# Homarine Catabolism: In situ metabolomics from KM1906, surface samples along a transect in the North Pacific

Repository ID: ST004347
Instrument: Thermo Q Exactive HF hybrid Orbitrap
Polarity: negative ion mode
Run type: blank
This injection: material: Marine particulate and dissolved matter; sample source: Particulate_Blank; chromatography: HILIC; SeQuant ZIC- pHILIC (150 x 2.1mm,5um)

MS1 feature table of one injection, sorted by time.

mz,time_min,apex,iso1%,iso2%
241.084,19.57,6.5e4,-,-
215.093,19.57,5.7e4,-,-
112.998,19.57,5.3e4,-,-
97.040,19.59,1.9e5,-,-
173.083,19.59,1.6e5,-,-
127.050,19.59,1.1e5,-,-
174.954,19.59,7.0e4,-,-
115.050,19.59,5.6e4,-,-
227.057,19.59,4.8e4,-,-
126.018,19.59,4.7e4,-,-
108.019,19.60,3.0e5,-,-
93.033,19.60,2.8e5,-,-
149.046,19.60,2.5e5,-,-
187.062,19.60,2.4e5,-,-
111.055,19.60,2.3e5,-,-
137.035,19.60,1.9e5,-,-
144.056,19.60,1.9e5,-,-
161.046,19.60,1.8e5,-,-
99.019,19.60,1.8e5,-,-
164.046,19.60,1.7e5,-,-
113.035,19.60,1.6e5,-,-
216.089,19.60,1.4e5,-,-
178.061,19.60,1.3e5,-,-
94.003,19.60,1.1e5,-,-
193.073,19.60,1.0e5,-,-
161.082,19.60,9.6e4,-,-
191.093,19.60,9.3e4,-,-
76.003,19.60,8.4e4,-,-
154.061,19.60,8.1e4,-,-
132.019,19.60,8.0e4,-,-
325.184,19.60,4.1e4,-,-
98.024,19.62,3.2e5,-,-
61.017,19.62,2.3e5,-,-
69.008,19.62,1.9e5,-,-
150.030,19.62,1.8e5,-,-
211.912,19.62,1.5e5,-,-
160.062,19.62,9.5e4,-,-
104.024,19.62,9.4e4,-,-
174.078,19.62,8.7e4,-,-
176.046,19.62,8.6e4,-,-
141.030,19.62,8.3e4,-,-
135.067,19.62,8.2e4,-,-
126.030,19.62,7.7e4,-,-
137.046,19.62,7.7e4,-,-
97.003,19.62,7.5e4,-,-
165.041,19.62,7.3e4,-,-
94.040,19.62,5.6e4,-,-
165.019,19.62,5.6e4,-,-
123.030,19.62,5.4e4,-,-
190.062,19.62,4.9e4,-,-
214.080,19.65,3.2e5,-,-
143.107,19.65,2.2e5,-,-
110.043,19.65,1.4e5,-,-
165.077,19.65,1.1e5,-,-
158.046,19.65,1.1e5,-,-
225.089,19.65,8.6e4,-,-
147.055,19.65,6.4e4,-,-
176.057,19.65,5.6e4,-,-
168.077,19.65,5.2e4,-,-
63.961,19.65,4.4e4,-,-
116.034,19.65,4.1e4,-,-
121.040,19.66,2.7e5,-,-
186.078,19.66,2.7e5,-,-
189.078,19.66,2.7e5,-,-
202.073,19.66,1.9e5,-,-
133.040,19.66,1.9e5,-,-
198.078,19.66,1.7e5,-,-
201.078,19.66,1.5e5,-,-
166.061,19.66,1.5e5,-,-
123.019,19.66,1.4e5,-,-
184.062,19.66,1.3e5,-,-
196.062,19.66,8.2e4,-,-
199.062,19.66,7.6e4,-,-
172.051,19.66,6.9e4,-,-
244.084,19.66,5.6e4,-,-
237.089,19.66,5.5e4,-,-
71.013,19.66,5.5e4,-,-
90.009,19.68,2.5e5,-,-
160.051,19.68,2.3e5,-,-
146.071,19.68,2.1e5,-,-
172.062,19.68,2.0e5,-,-
119.024,19.68,1.9e5,-,-
190.073,19.68,1.8e5,-,-
146.035,19.68,1.7e5,-,-
173.046,19.68,1.7e5,-,-
138.030,19.68,1.4e5,-,-
174.067,19.68,1.2e5,-,-
159.030,19.68,1.1e5,-,-
162.030,19.68,7.9e4,-,-
230.105,19.68,7.7e4,-,-
239.105,19.68,7.5e4,-,-
149.035,19.68,7.5e4,-,-
162.078,19.68,7.1e4,-,-
157.997,19.68,7.0e4,-,-
232.084,19.68,7.0e4,-,-
194.970,19.68,6.5e4,-,-
242.105,19.68,5.8e4,-,-
228.933,19.68,4.7e4,-,-
75.008,19.69,1.3e5,-,-
166.952,19.69,7.9e4,-,-
